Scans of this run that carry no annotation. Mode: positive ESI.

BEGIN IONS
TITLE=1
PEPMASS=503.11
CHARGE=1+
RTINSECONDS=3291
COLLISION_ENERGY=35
221.16 68
264.97 42
281.07 999
298.50 140
341.18 97
415.12 372
444.12 100
484.21 149
485.11 180
END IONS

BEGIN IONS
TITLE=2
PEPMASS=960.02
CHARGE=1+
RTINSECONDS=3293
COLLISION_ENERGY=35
665.66 324
701.53 283
857.12 309
871.82 485
882.16 325
885.31 270
913.56 393
923.52 708
927.92 268
937.59 477
938.78 999
940.59 296
941.26 767
942.24 400
END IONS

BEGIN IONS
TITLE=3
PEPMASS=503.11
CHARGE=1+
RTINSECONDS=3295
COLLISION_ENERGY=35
221.19 99
265.10 47
281.18 999
299.04 44
341.06 149
415.13 296
443.23 54
444.04 51
457.18 40
483.63 62
484.39 107
485.10 295
END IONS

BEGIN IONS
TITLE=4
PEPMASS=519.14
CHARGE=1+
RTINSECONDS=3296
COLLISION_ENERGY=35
281.08 569
405.23 199
425.12 152
459.28 144
460.00 173
474.38 138
475.13 150
477.83 279
482.96 168
499.41 146
500.22 262
501.04 999
502.19 216
503.08 262
END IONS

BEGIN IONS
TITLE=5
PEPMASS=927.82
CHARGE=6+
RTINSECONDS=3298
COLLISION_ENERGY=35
758.65 610
779.96 515
813.49 673
823.90 541
883.31 543
887.68 647
899.94 655
904.16 516
957.86 626
1009.13 602
1038.84 566
1157.89 814
1179.60 728
1201.18 999
END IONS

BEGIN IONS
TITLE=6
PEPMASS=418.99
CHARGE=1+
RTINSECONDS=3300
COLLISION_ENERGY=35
327.96 131
329.19 177
330.06 346
331.02 172
358.90 88
372.19 77
373.13 103
374.03 86
377.02 101
399.04 95
400.29 409
401.04 999
403.18 117
418.79 124
END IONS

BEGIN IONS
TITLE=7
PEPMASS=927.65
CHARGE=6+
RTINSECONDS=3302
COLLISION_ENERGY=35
813.13 398
862.06 351
881.19 320
886.80 437
890.55 582
894.79 318
896.25 384
908.97 891
910.91 397
998.80 484
1000.85 445
1129.81 374
1148.90 394
1158.00 999
END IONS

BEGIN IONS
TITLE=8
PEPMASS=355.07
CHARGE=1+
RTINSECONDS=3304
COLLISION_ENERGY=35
267.01 999
285.00 164
339.17 44
END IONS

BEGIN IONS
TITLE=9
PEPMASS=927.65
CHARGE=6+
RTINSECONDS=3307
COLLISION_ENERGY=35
582.69 312
791.35 328
812.84 442
854.27 316
867.87 411
889.43 407
909.31 409
957.70 345
968.69 365
1031.57 294
1065.96 445
1155.63 454
1182.22 446
1201.35 999
END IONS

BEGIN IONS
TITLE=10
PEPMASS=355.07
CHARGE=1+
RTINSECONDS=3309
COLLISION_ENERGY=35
267.02 999
284.95 176
338.98 44
END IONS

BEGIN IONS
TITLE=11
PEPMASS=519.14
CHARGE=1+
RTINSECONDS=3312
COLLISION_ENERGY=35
281.15 365
404.17 154
424.11 143
425.19 256
459.39 411
473.09 223
477.98 292
483.03 164
498.81 204
500.44 999
501.19 909
502.35 192
503.19 247
518.95 135
END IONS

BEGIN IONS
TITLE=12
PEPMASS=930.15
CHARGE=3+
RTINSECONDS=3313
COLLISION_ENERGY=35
814.88 308
815.80 891
837.87 249
870.95 293
874.41 267
883.45 301
898.82 260
911.77 999
912.54 289
961.03 538
1147.17 256
1185.50 257
1205.45 320
1387.73 289
END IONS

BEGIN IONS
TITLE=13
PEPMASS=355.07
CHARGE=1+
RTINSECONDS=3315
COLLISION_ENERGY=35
267.05 999
284.96 169
337.05 41
339.15 50
END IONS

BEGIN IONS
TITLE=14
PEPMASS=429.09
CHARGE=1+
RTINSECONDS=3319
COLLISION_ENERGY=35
318.99 57
341.06 999
358.78 109
410.29 45
411.07 54
END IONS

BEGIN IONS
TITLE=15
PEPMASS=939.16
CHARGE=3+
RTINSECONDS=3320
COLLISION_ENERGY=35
893.76 390
897.67 351
920.86 519
1069.85 464
1074.72 619
1091.22 473
1171.11 367
1236.66 999
1237.87 459
1281.70 477
1285.95 487
1347.73 430
1451.90 596
1452.81 404
END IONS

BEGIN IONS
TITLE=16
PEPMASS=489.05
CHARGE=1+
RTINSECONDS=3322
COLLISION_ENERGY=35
374.64 49
395.13 77
401.04 999
429.28 77
430.04 88
453.20 62
469.30 55
470.50 146
471.15 301
END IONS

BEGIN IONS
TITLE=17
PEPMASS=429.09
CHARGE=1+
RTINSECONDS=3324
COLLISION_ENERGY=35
318.91 59
341.13 999
358.54 132
411.08 57
END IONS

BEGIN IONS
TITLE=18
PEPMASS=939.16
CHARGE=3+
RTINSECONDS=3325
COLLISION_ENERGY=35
535.50 965
669.36 970
765.42 644
874.01 490
893.58 999
1006.59 744
1069.74 497
1074.85 520
1082.06 789
1125.19 499
1236.47 535
1352.88 712
1365.03 550
1452.00 999
END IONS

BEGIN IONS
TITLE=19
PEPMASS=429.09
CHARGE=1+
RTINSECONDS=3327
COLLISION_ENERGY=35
319.02 45
341.07 999
358.66 104
411.12 75
END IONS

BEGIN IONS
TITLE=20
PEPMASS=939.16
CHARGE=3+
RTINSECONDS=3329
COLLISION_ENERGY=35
584.89 702
669.35 999
673.95 679
851.77 795
893.54 907
897.65 711
921.08 786
1069.71 810
1090.82 861
1168.82 874
1236.56 951
1237.34 664
1335.90 974
1453.05 766
END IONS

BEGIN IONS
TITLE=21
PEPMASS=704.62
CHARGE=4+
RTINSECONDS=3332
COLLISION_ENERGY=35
584.87 355
641.54 478
644.88 272
668.44 278
676.88 346
686.11 515
686.98 518
732.55 999
768.09 760
824.57 487
857.63 383
874.19 357
890.87 353
960.19 336
END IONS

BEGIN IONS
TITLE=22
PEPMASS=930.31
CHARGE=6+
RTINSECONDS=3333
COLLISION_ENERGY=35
794.15 367
815.89 703
837.79 400
850.29 393
870.97 409
893.38 375
898.52 711
906.91 513
911.39 999
912.31 590
960.82 357
1048.02 377
1128.82 363
1179.39 398
END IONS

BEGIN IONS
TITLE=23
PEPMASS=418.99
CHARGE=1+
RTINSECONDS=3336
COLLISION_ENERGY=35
324.14 73
325.05 187
329.08 174
330.04 437
331.03 72
359.00 143
359.92 69
372.31 71
373.26 69
375.14 97
400.18 248
401.03 999
402.97 296
418.99 74
END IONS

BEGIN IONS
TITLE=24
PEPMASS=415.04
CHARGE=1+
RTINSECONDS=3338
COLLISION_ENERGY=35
321.16 42
327.01 999
344.87 131
396.28 76
397.16 113
399.15 43
END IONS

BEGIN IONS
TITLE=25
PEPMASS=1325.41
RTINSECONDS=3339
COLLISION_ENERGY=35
891.74 198
930.71 210
962.11 244
1015.76 130
1051.14 120
1128.06 98
1174.55 110
1185.27 158
1222.64 193
1267.75 999
1286.95 176
1294.99 172
1297.52 108
1307.94 100
END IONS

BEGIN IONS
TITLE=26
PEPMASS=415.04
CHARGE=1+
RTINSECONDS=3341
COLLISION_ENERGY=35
327.05 999
344.82 86
396.29 85
397.18 88
END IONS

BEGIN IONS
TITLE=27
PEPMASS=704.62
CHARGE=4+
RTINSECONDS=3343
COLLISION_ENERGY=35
526.47 311
535.61 335
585.10 417
641.27 595
645.57 320
676.96 399
677.63 323
687.08 499
732.75 800
768.05 774
824.84 838
874.39 999
890.78 379
960.48 361
END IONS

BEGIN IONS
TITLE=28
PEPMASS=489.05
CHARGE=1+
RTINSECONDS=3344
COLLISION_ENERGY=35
375.19 43
401.02 999
429.39 97
430.24 72
443.25 41
451.31 103
452.47 114
453.27 72
470.33 197
471.25 250
END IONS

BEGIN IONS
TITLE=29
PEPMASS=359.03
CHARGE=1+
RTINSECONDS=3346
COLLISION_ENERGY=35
267.98 42
269.07 154
270.07 161
271.10 82
288.05 44
317.87 45
327.08 93
340.41 156
341.07 999
342.96 48
END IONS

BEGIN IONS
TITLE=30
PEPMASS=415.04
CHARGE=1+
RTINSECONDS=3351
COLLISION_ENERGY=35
320.94 44
327.04 999
344.75 124
396.12 65
397.04 190
398.92 60
END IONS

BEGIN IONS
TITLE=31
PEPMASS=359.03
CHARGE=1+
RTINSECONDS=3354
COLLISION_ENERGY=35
268.22 88
269.10 102
270.06 226
271.11 95
318.10 45
322.84 49
327.06 120
339.16 41
340.47 195
341.09 999
342.17 44
358.93 55
END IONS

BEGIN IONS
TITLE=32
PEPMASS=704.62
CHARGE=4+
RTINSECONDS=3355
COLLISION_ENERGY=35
568.24 321
585.02 544
590.23 443
641.69 361
644.93 573
677.07 603
686.15 671
686.93 719
732.64 699
768.24 837
824.91 877
874.04 999
890.90 312
960.45 374
END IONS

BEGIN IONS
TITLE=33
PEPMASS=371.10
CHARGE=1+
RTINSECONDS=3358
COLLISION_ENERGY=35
147.00 60
282.13 60
283.15 60
330.06 47
335.24 53
352.54 72
353.23 463
355.08 999
END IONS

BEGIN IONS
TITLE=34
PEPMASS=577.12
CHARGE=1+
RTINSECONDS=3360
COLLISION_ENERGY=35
221.09 311
281.13 165
355.22 246
415.03 176
445.15 119
462.87 195
483.12 215
488.97 168
517.22 176
518.11 316
531.25 141
532.87 219
557.91 252
559.12 999
END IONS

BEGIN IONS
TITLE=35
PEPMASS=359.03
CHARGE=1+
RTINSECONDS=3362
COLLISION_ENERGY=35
267.92 59
269.11 146
270.08 195
271.07 64
287.08 41
327.03 107
341.01 999
359.09 42
END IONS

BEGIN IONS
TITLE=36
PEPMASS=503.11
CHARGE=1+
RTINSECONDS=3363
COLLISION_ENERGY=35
221.07 69
281.08 999
298.54 64
341.07 136
408.95 59
415.17 270
443.24 49
444.07 49
462.10 46
484.43 110
485.18 164
END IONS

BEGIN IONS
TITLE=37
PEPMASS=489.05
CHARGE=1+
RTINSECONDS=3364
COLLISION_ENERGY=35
374.89 59
394.63 63
401.04 999
429.37 62
430.17 60
451.22 42
453.11 41
469.99 61
470.95 313
472.09 44
END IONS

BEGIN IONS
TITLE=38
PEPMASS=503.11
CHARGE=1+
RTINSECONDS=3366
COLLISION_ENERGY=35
221.11 107
265.10 59
281.06 999
298.69 100
341.10 142
414.64 42
415.28 273
443.19 70
444.15 53
466.93 54
484.41 191
485.17 231
END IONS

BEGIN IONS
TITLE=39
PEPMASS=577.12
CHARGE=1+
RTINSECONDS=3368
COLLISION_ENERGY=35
221.10 343
281.11 337
345.29 168
355.17 529
415.13 245
441.04 186
462.93 351
483.11 192
517.09 291
518.02 420
540.28 200
541.30 178
558.37 498
559.18 999
END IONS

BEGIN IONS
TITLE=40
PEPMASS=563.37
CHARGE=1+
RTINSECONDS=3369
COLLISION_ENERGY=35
341.20 221
401.13 204
449.10 209
469.17 201
475.15 580
503.50 466
504.21 277
505.48 471
521.33 152
526.90 226
542.99 144
544.55 354
545.16 999
546.05 291
END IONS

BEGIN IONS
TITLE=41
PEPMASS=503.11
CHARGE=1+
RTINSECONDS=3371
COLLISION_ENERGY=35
221.12 79
281.07 999
298.43 95
341.20 171
415.13 330
443.21 55
484.37 92
485.15 231
END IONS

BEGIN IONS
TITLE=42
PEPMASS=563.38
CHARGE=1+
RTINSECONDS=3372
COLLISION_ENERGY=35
341.11 165
401.05 283
445.30 169
449.12 394
470.14 135
475.23 428
503.84 385
505.23 387
506.61 185
521.94 220
527.10 353
543.24 221
544.96 999
545.89 328
END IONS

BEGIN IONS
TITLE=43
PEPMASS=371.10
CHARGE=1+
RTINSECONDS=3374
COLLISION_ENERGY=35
129.01 71
147.00 60
241.03 40
259.12 45
282.14 82
283.11 73
299.16 40
329.99 69
335.22 70
352.39 103
353.17 442
354.59 105
355.19 999
END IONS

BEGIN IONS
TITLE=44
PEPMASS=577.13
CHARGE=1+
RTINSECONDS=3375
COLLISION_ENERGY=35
221.01 277
281.11 356
355.10 573
415.12 150
441.03 146
462.18 147
463.13 287
489.12 234
517.99 365
531.32 194
556.88 233
558.27 432
559.10 999
567.77 166
END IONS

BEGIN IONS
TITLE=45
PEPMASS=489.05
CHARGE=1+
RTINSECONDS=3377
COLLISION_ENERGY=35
375.21 86
395.08 49
401.14 999
418.20 48
429.01 89
430.08 85
445.15 46
448.06 44
469.47 59
470.30 125
471.08 239
END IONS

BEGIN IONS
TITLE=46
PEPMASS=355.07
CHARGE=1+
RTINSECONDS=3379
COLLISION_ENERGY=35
266.97 999
284.85 160
339.13 50
END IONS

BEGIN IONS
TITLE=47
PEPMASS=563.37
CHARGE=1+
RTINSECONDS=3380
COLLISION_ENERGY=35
341.12 162
389.49 156
427.25 172
429.46 155
447.47 178
448.98 157
475.21 248
487.46 266
503.97 592
505.41 331
519.14 150
527.21 155
542.92 223
545.04 999
END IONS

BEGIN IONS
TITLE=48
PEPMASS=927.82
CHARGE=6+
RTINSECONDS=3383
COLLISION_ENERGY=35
836.50 522
845.97 599
854.48 581
875.60 639
900.42 631
909.72 999
944.03 894
964.34 544
973.32 578
1008.73 523
1122.73 599
1138.71 968
1196.95 725
1201.48 805
END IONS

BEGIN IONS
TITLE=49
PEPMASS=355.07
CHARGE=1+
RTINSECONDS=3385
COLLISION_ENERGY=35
267.00 999
284.95 183
339.09 52
END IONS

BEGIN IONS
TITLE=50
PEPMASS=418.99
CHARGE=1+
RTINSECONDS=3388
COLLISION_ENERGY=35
324.45 94
325.13 134
328.09 71
328.91 193
330.00 347
331.11 171
359.16 102
375.18 111
377.88 94
400.44 373
401.25 999
402.19 72
403.08 204
418.83 71
END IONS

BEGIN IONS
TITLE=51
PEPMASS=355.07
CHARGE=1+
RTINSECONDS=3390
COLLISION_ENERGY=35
266.99 999
284.99 163
339.23 46
END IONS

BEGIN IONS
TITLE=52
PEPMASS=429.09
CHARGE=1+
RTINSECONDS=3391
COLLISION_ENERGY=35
319.01 49
341.06 999
358.63 99
411.03 63
END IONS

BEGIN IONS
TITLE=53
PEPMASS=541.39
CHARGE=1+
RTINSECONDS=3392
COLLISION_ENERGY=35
175.06 182
233.19 155
290.39 88
291.19 199
407.21 104
427.01 205
446.97 117
481.94 226
494.97 102
497.36 117
499.52 101
505.22 218
523.00 999
524.01 146
END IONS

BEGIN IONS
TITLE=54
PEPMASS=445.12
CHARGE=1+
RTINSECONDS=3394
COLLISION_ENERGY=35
341.02 176
351.05 77
386.13 72
401.00 41
409.03 53
424.77 41
426.44 69
427.18 248
429.06 999
END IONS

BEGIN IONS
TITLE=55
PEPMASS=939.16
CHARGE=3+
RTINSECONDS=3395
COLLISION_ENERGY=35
669.70 247
765.39 502
893.47 392
918.98 282
921.08 463
1069.43 263
1074.53 999
1091.31 295
1168.88 360
1169.79 288
1192.86 360
1236.82 275
1352.88 271
1364.78 323
END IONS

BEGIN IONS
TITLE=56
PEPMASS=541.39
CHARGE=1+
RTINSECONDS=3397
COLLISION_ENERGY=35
175.16 389
233.11 404
290.91 311
348.68 158
405.17 125
427.02 183
447.01 135
482.02 306
483.03 130
497.28 187
505.14 210
522.30 150
523.05 999
524.02 204
END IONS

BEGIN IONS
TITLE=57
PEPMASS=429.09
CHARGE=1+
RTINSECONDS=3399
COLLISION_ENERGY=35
319.01 61
341.08 999
358.74 97
411.09 69
END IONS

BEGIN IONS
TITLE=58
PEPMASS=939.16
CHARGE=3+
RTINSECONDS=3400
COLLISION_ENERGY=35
585.24 570
669.35 719
921.15 516
981.33 599
1006.68 452
1065.82 410
1069.83 439
1074.54 389
1075.53 500
1168.58 383
1236.82 999
1238.54 435
1335.95 385
1452.02 720
END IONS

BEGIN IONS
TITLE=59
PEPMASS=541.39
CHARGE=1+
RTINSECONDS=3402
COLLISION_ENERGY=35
175.04 529
232.96 577
290.95 392
309.06 146
349.03 261
427.14 148
447.02 215
481.37 162
482.18 297
483.22 151
497.14 140
521.06 169
522.44 383
523.28 999
END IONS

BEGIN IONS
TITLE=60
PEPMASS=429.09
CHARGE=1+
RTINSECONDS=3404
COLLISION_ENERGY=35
318.94 57
341.05 999
358.30 90
358.99 41
411.08 55
END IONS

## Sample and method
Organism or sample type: Homo sapiens
Mass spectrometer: Thermo LTQ XL
Treatment: exercise on treadmill
Method: gel loaded with 2ug_Protein
Fraction: gel slice K
Material: sweat
Sample: chromatography: Reversed phase; Easy-Spray PepMap 50µm x 150µm, 100Å, 2µm
Study: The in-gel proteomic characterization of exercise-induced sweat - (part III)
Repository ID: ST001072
